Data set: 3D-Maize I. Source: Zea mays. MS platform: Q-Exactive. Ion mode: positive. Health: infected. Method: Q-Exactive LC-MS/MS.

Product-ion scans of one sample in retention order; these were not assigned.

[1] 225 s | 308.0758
HIGH, over 30% | 140.0707; 141.0182
MID, 10 to 30% | 308.0760
LOW, up to 10% | 85.0298; 103.0403; 127.0406; 142.0234; 194.0473; 202.1104; 290.0706

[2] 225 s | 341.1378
HIGH, over 30% | 137.0597; 309.1122
MID, 10 to 30% | 81.0712; 119.0507; 123.1185; 151.0775; 161.0623; 202.1106; 310.1161
LOW, up to 10% | 133.0666

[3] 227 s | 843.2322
HIGH, over 30% | 343.0787; 843.2285
MID, 10 to 30% | 177.0572; 537.1469
LOW, up to 10% | 109.0296; 127.0401; 329.0902; 344.0885; 450.3743; 538.1451

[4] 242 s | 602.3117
HIGH, over 30% | 170.0998; 272.1190; 455.2574; 456.2607
MID, 10 to 30% | 273.1295; 352.2303
LOW, up to 10% | 81.0711; 191.0734; 277.2206; 457.2681

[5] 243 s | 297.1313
HIGH, over 30% | 133.0649; 297.1308
LOW, up to 10% | 81.0712; 111.0452; 123.1181; 134.0698; 202.1096; 232.9298; 250.9391; 251.1275

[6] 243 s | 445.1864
HIGH, over 30% | 119.0875; 133.0669
MID, 10 to 30% | 120.0908; 149.0620
LOW, up to 10% | 81.0351; 83.0507; 85.0299; 129.0565; 135.0827; 147.0676

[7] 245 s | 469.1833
HIGH, over 30% | 469.1820
MID, 10 to 30% | 133.0667; 319.1206
LOW, up to 10% | 81.0711; 107.0867; 123.1181; 319.0840; 428.2267

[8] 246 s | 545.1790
HIGH, over 30% | 131.0493; 147.0441; 163.0753
MID, 10 to 30% | 103.0547; 132.0527; 161.0597; 185.0602; 275.2004; 349.2371; 383.1494

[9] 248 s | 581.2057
HIGH, over 30% | 147.0440
MID, 10 to 30% | 148.0494; 149.0602; 177.0571; 209.0842; 251.0917
LOW, up to 10% | 85.0662; 119.0509; 181.0860; 331.0872

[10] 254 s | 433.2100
HIGH, over 30% | 155.0702; 433.2064
MID, 10 to 30% | 111.0456; 173.0834; 217.1070
LOW, up to 10% | 81.0713; 83.0505; 129.0558; 156.0738; 389.1886

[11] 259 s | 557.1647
HIGH, over 30% | 177.0545
MID, 10 to 30% | 145.0285; 169.0520; 178.0578
LOW, up to 10% | 99.0453; 117.0344; 239.0245

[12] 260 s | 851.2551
HIGH, over 30% | 147.0441
MID, 10 to 30% | 207.0652; 331.0815
LOW, up to 10% | 91.0555; 119.0507; 133.0301; 148.0493; 175.0774; 179.0723; 519.1397

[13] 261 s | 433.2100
HIGH, over 30% | 155.0702; 433.2074
MID, 10 to 30% | 111.0444; 156.0738; 173.0833; 217.1068
LOW, up to 10% | 83.0505; 227.1310; 245.1417; 389.1873

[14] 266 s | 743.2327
HIGH, over 30% | 147.0441; 167.0703
MID, 10 to 30% | 119.0494; 148.0473; 181.0494; 233.0808; 261.0754; 387.1432; 415.1390
LOW, up to 10% | 201.0546

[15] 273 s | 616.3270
HIGH, over 30% | 117.0912; 256.1364; 469.2731; 470.2762
MID, 10 to 30% | 81.0713; 175.1336; 245.0852; 358.1560
LOW, up to 10% | 277.2202; 471.2812

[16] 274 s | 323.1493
HIGH, over 30% | 323.1470
LOW, up to 10% | 81.0712; 123.1179; 133.0661; 137.0613; 147.0460; 199.0767; 217.1087; 251.1291; 291.1058

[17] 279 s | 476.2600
HIGH, over 30% | 133.0649; 297.1331
MID, 10 to 30% | 134.0682
LOW, up to 10% | 81.0342; 107.0872; 129.0547; 151.0773; 279.1228; 297.1021; 298.1369

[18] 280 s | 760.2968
HIGH, over 30% | 147.0441; 184.0734; 383.1493
MID, 10 to 30% | 86.0969; 384.1536
LOW, up to 10% | 125.0013; 148.0495; 167.0724; 185.0792; 231.1052

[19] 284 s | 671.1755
HIGH, over 30% | 147.0440; 151.0390; 331.0811; 341.1021
MID, 10 to 30% | 342.1056
LOW, up to 10% | 91.0555; 119.0507; 148.0492; 329.0685; 332.0899

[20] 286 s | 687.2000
HIGH, over 30% | 147.0441
MID, 10 to 30% | 131.0493; 137.0597; 148.0474; 161.0598; 163.0753; 355.0811; 491.1334
LOW, up to 10% | 119.0493; 291.1013

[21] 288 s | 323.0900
HIGH, over 30% | 147.0441; 277.0855
MID, 10 to 30% | 161.0621; 219.0807; 235.0791; 247.0750; 263.0742; 264.0775; 265.0858; 291.1064

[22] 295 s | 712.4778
HIGH, over 30% | 280.2635
MID, 10 to 30% | 95.0870; 281.2665; 298.2793
LOW, up to 10% | 81.0705; 119.0870; 147.0463; 250.2569; 268.2649; 299.3109

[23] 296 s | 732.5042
HIGH, over 30% | 318.3000
MID, 10 to 30% | 282.2791; 300.2895; 319.3034; 437.1934
LOW, up to 10% | 177.0546; 184.0732; 270.2790; 283.2829; 301.2925

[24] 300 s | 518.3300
HIGH, over 30% | 104.1074; 184.0733
MID, 10 to 30% | 86.0978
LOW, up to 10% | 81.0712; 125.0016; 147.0441; 167.0726; 185.0797; 322.1216; 518.3322

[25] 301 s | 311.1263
HIGH, over 30% | 95.0870; 127.1119; 142.9385; 155.1431; 268.2680; 311.1259
MID, 10 to 30% | 81.0713; 109.1016; 186.2219; 293.2156

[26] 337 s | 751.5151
HIGH, over 30% | 751.5170
MID, 10 to 30% | 236.1491
LOW, up to 10% | 81.0712; 86.0978; 144.1039; 146.9837; 184.0735; 237.1534; 488.3962; 489.4062

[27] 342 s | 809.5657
HIGH, over 30% | 184.0733; 809.5590
MID, 10 to 30% | 86.0970
LOW, up to 10% | 124.9999; 146.9818; 185.0768; 502.3288; 625.5170

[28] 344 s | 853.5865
HIGH, over 30% | 184.0733; 853.5847
LOW, up to 10% | 86.0975; 89.0607; 95.0866; 133.0870; 156.0821; 185.0783; 229.1462; 815.0010

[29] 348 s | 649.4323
HIGH, over 30% | 649.4288
MID, 10 to 30% | 89.0611; 133.0877
LOW, up to 10% | 85.1027; 93.0714; 177.1144; 184.0743; 509.4633; 568.4855; 569.4885

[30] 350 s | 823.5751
HIGH, over 30% | 823.5752
LOW, up to 10% | 81.0712; 86.0970; 162.9580; 184.0733; 236.1493; 703.5092; 738.6281; 763.4748; 764.4760
